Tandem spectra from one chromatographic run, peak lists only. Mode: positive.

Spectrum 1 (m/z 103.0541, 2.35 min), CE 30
mz,intensity
72.9130,100
83.8339,91
63.4624,85

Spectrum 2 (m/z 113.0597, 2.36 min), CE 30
mz,intensity
68.1189,100
68.1229,91
97.4264,79
53.5279,34
50.6656,33
89.9949,31
96.8816,31
55.8161,30
97.6933,30
57.7291,30

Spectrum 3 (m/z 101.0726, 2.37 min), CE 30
mz,intensity
77.8888,100
91.9465,94
96.0919,89
73.9087,86
83.0034,86

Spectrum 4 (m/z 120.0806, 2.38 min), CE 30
mz,intensity
94.8031,100
93.1889,93
69.8624,90

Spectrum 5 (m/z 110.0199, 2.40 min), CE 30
mz,intensity
69.0071,100
97.4225,59
94.8275,57
100.4663,44

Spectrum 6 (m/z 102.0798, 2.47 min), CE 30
mz,intensity
97.4262,100
92.5629,98
71.6941,88
99.5223,86
67.0654,85
51.0268,84

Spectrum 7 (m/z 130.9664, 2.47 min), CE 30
mz,intensity
70.6496,100
72.8763,72
56.1985,72

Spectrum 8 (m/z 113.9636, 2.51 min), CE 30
mz,intensity
70.0443,100
63.1785,57
93.3335,55
110.0638,50

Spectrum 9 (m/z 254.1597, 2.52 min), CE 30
mz,intensity
254.1570,100
236.0665,96
98.9843,88
72.0814,80
162.9675,56

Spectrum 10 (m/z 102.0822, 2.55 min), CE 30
mz,intensity
97.0925,100
70.4155,97
65.5060,91
100.1441,85
58.0111,82
62.6700,75

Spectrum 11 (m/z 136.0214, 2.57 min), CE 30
mz,intensity
136.0214,100
70.4988,44
97.4242,32
74.7501,25
126.7987,24
112.5320,24
56.2682,23

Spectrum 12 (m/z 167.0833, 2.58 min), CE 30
mz,intensity
121.0841,100
120.0807,16
104.0574,4
132.0523,4

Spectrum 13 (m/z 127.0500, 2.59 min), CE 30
mz,intensity
69.1544,100
97.4249,36
60.3033,36
70.4774,32
76.0247,31
123.6717,28

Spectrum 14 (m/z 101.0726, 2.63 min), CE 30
mz,intensity
69.5490,100
97.4257,76
77.7696,69

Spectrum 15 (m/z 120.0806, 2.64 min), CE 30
mz,intensity
81.4743,100
109.0708,96
70.0499,86

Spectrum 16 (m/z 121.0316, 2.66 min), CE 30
mz,intensity
60.3708,100
88.2381,100
52.8529,99

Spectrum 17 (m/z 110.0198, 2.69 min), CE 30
mz,intensity
67.9011,100
71.9951,78
64.1042,71

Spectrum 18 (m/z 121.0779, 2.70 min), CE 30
mz,intensity
82.3797,100
71.3193,97

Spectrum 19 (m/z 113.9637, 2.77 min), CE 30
mz,intensity
97.4255,100
90.3541,93
53.9748,86
53.0343,80
82.5346,80
56.5214,79
50.3712,78

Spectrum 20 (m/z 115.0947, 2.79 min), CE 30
mz,intensity
71.8647,100
103.6105,98
96.4882,97
54.3237,92
59.2835,85

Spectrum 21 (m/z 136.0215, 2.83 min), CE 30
mz,intensity
136.0212,100
73.3271,35
70.4994,33
88.1618,31
100.2741,31
97.4221,30
62.7858,30
60.4482,29

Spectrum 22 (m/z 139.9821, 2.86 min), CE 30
mz,intensity
116.9659,100
139.9822,56
82.1521,18
85.0921,16
77.6643,15
100.6304,15
129.4281,15
98.5137,15

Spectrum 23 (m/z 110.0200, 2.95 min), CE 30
mz,intensity
69.6688,100
97.4220,62
67.5806,56
90.0799,53
88.2528,53
62.2029,51
64.9777,51

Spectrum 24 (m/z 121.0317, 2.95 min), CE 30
mz,intensity
70.3180,100
71.7880,91
51.1211,85

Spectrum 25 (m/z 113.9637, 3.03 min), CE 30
mz,intensity
97.4231,100
69.9725,87
85.5061,60
86.4802,58
88.4575,55
70.7459,54

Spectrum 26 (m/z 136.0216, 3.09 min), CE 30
mz,intensity
136.0215,100
97.4220,50
71.2465,46
68.2704,41
67.5468,37

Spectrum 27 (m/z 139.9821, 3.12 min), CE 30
mz,intensity
116.9658,100
139.9814,63
69.1545,47
97.4231,38
80.9450,24
76.4369,20
110.5263,19

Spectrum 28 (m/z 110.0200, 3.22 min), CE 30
mz,intensity
86.3122,100
69.6695,93
51.2173,82
70.6647,81
69.5228,76

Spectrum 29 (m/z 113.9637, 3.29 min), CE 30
mz,intensity
97.4242,100
64.6606,83
70.8120,73
85.2479,70

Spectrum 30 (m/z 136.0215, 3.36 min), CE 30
mz,intensity
136.0216,100
91.0349,41
62.4137,36

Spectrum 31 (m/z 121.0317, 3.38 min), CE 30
mz,intensity
117.8588,100
66.9802,95
89.0688,94
117.9485,91
88.8770,89
50.0520,89
108.9617,89
61.0811,85
95.9517,85
54.9540,83
83.1196,80
84.0863,76
94.8761,76
73.0484,74
111.9127,74

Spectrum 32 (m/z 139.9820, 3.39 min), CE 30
mz,intensity
116.9659,100
139.9818,67
115.4648,17
126.3286,17
83.6583,17
135.1706,16
52.2608,14

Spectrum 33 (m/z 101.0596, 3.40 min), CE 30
mz,intensity
67.6754,100

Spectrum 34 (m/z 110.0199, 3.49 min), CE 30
mz,intensity
97.4253,100
69.6675,88
105.5878,64
67.0497,60
51.9881,55

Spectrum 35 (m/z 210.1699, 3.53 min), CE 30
mz,intensity
116.0702,100
87.0441,89
104.0422,83
103.0381,79
70.0570,77
88.0474,66
175.0594,57
164.0999,52
90.8611,41
59.0499,40

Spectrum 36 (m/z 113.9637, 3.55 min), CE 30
mz,intensity
97.4235,100
69.4892,95
103.8410,65
107.0531,65
72.9677,58
50.3914,57

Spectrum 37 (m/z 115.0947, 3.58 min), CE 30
mz,intensity
68.0943,100
68.0908,91
86.2168,75
71.6111,73
88.1271,72

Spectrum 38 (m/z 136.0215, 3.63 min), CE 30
mz,intensity
136.0215,100
69.8183,65
128.2522,33
95.3150,30
94.3550,27
92.5001,27
97.4257,27

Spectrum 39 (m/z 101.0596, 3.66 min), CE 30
mz,intensity
76.2620,100

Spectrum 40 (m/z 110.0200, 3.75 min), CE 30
mz,intensity
69.6675,100
97.4252,77
67.1123,53
84.8152,53

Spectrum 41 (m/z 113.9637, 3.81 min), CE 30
mz,intensity
68.6870,100
97.4220,55
53.9105,29
53.0780,28
73.1024,28

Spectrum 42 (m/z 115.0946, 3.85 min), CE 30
mz,intensity
57.9828,100
101.4027,94
100.4149,88
82.9000,83
97.9190,83
87.4348,82
71.2156,78
52.3347,77

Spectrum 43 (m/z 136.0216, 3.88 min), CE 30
mz,intensity
136.0217,100
70.0268,61
79.1172,52
112.9262,49
110.7352,45

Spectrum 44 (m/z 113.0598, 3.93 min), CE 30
mz,intensity
70.0534,100
75.0888,60

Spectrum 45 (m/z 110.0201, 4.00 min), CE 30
mz,intensity
68.7196,100
97.4221,42
89.3292,36
68.7162,35
72.8788,33
64.9097,32
67.4102,31
74.1401,29

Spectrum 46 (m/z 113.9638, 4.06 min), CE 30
mz,intensity
86.5727,100
64.8384,93

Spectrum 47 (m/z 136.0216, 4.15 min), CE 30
mz,intensity
136.0215,100
105.4584,40
119.0065,39
81.7095,34

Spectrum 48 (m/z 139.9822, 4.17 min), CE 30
mz,intensity
116.9661,100
139.9821,66
100.0114,22
83.0318,19

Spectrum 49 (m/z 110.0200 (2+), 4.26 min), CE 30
mz,intensity
118.6447,100
212.2308,99
123.4151,85
93.2581,84
78.1956,81
132.8648,79
136.2807,74
54.3122,73
79.1528,72
51.0124,70

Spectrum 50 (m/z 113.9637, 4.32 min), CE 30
mz,intensity
103.4750,100
106.4736,95
56.7623,94

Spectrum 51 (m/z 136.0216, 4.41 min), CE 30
mz,intensity
68.3817,100
136.0212,97
97.4244,89
68.3779,77
54.4507,37
119.9555,34
53.6506,32
54.7004,32
60.2996,31
98.1246,30
88.5350,29

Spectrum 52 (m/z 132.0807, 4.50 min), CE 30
mz,intensity
68.5220,100
97.4260,44
97.4207,30
87.5011,29
77.0364,29
66.2138,27
126.8569,26
85.7496,26
54.2148,25
115.4653,24
126.8471,23

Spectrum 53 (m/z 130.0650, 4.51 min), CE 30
mz,intensity
69.3463,100
97.4237,97
69.3495,79
103.7526,63
56.4522,59
71.9360,59
55.8153,59
61.3385,59

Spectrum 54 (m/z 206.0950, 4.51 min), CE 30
mz,intensity
189.0739,100
147.0634,58
146.0600,15
145.0843,12
160.0952,7
119.0685,6
178.0498,6
171.0635,4
188.0705,4
133.0842,4
118.0651,3
190.0763,2

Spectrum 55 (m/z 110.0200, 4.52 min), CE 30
mz,intensity
68.7422,100
97.4238,91
53.4799,38
96.1476,37
75.5004,37
71.7729,37
62.3969,35
72.2566,33

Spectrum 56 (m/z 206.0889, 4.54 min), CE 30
mz,intensity
189.0739,100
147.0635,51
146.0599,15
145.0842,10
160.0952,7
119.0684,6
171.0633,5
178.0499,4
133.0843,3
188.0702,3
190.0760,3
118.0653,2
87.0263,2

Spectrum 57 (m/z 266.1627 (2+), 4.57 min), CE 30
mz,intensity
123.0438,100
222.1122,59
129.1386,27
293.1866,19
112.1120,16
367.2716,12
165.0544,12
74.0605,12
310.2125,10
72.0813,8
223.1159,8
166.0867,7
266.1611,7
124.0472,6
68.7193,6
68.7155,6
137.0599,6
97.4248,5
257.6491,5
120.0806,4
311.2168,4
103.0385,4

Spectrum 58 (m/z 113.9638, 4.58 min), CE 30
mz,intensity
68.3975,100
97.4245,89
68.3936,74

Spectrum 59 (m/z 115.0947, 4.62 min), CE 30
mz,intensity
63.7161,100
62.7940,90
105.8768,86
57.8850,85
54.4211,75

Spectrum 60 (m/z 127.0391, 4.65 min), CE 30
mz,intensity
76.0144,100
89.7633,83
98.0618,81
122.8606,77

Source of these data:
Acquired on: Thermo Scientific Q Exactive Plus
